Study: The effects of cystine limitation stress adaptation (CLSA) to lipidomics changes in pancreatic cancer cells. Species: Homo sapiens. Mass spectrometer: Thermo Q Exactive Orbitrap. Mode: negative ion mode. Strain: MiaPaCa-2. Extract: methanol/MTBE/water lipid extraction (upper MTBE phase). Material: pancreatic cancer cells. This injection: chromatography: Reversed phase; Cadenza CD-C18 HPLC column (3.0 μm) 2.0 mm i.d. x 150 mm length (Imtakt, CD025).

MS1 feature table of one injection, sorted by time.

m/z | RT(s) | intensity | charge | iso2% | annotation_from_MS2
942.7252 | 1569 | 2.0e6 | 1 | 18 |
814.6375 | 1569 | 9.9e5 | 1 | - |
873.7135 | 1572 | 1.3e6 | 1 | - |
848.6816 | 1572 | 1.1e6 | 1 | - |
720.6550 | 1575 | 1.4e7 | 1 | 14 |
916.7067 | 1575 | 2.0e6 | 1 | 18 |
737.6449 | 1575 | 9.9e5 | - | - |
786.6433 | 1575 | 8.0e5 | 1 | 102 |
870.7104 | 1579 | 2.7e6 | 1 | 16 |
854.6711 | 1581 | 4.6e6 | 1 | 17 |
890.6908 | 1588 | 7.9e5 | 1 | - |
694.6395 | 1589 | 1.2e8 | 1 | 13 |
762.6285 | 1589 | 4.0e6 | 1 | 11 |
711.6295 | 1589 | 3.5e6 | 1 | 14 |
1046.7775 | 1589 | 2.0e6 | 1 | 18 | C56H107NO13 [M+HCOO]-
1344.2723 | 1589 | 1.9e6 | - | - |
648.6281 | 1589 | 1.4e6 | 1 | - | Cer 42:1;O2, C42H83NO3 [M-H]-
684.6109 | 1589 | 1.1e6 | 1 | 35 |
828.6531 | 1594 | 1.7e7 | 1 | 15 |
896.6419 | 1594 | 1.5e6 | - | - |
887.7289 | 1599 | 1.6e6 | 1 | - |
884.7260 | 1603 | 3.8e6 | 1 | 19 |
696.6555 | 1606 | 1.7e6 | 1 | 14 | C43H86NO5-
248.9607 | 1606 | 9.7e5 | - | - |
257.9394 | 1606 | 6.7e5 | - | - |
902.7269 | 1609 | 6.3e5 | 1 | - |
708.6553 | 1613 | 4.2e6 | 1 | 13 |
1369.9168 | 1615 | 1.2e6 | 1 | 40 |
842.6710 | 1615 | 7.5e5 | 1 | - |
680.6607 | 1619 | 4.3e6 | - | - |
1395.9308 | 1619 | 9.4e5 | 1 | - |
944.7406 | 1624 | 9.7e5 | 1 | 18 |
918.7222 | 1629 | 8.4e5 | 1 | - |
722.6708 | 1632 | 6.0e6 | 1 | - |
856.6868 | 1632 | 2.7e6 | 1 | 16 |
1397.9463 | 1638 | 2.3e6 | 1 | 32 |
1371.9323 | 1638 | 2.1e6 | 1 | 45 |
864.4931 | 1643 | 1.1e6 | - | - |
231.9321 | 1648 | 8.0e5 | - | - |
1399.9622 | 1657 | 1.1e6 | - | - |
712.4909 | 1659 | 1.2e6 | 2 | - |
725.4986 | 1659 | 1.1e6 | 2 | - |
1373.9482 | 1659 | 1.1e6 | 1 | 33 |
892.5241 | 1672 | 7.4e5 | - | - |
1375.9637 | 1680 | 1.0e6 | 1 | 34 |
231.9321 | 1690 | 1.1e6 | - | - |
929.7870 | 1704 | 7.0e5 | 1 | 20 |
903.7721 | 1708 | 2.0e6 | 1 | 20 |
877.7570 | 1711 | 1.1e6 | 1 | 18 |
905.7878 | 1731 | 8.5e5 | 1 | 22 |
249.9784 | 1734 | 7.5e5 | 1 | - |
146.9670 | 1816 | 6.8e5 | - | - |
145.0516 | 1899 | 8.7e5 | - | - |
145.0516 | 1921 | 1.0e6 | - | - |
588.8991 | 1925 | 1.4e6 | 1 | 6 |
656.8878 | 1925 | 1.1e6 | 1 | - |
452.9235 | 1927 | 2.4e6 | 1 | - |
724.8765 | 1927 | 6.6e5 | 1 | - |
384.9360 | 1928 | 3.0e6 | 1 | 3 |
316.9484 | 1931 | 4.3e6 | 1 | 3 |
520.9106 | 1931 | 1.8e6 | 1 | 4 |
248.9608 | 1933 | 4.7e6 | 1 | 3 |
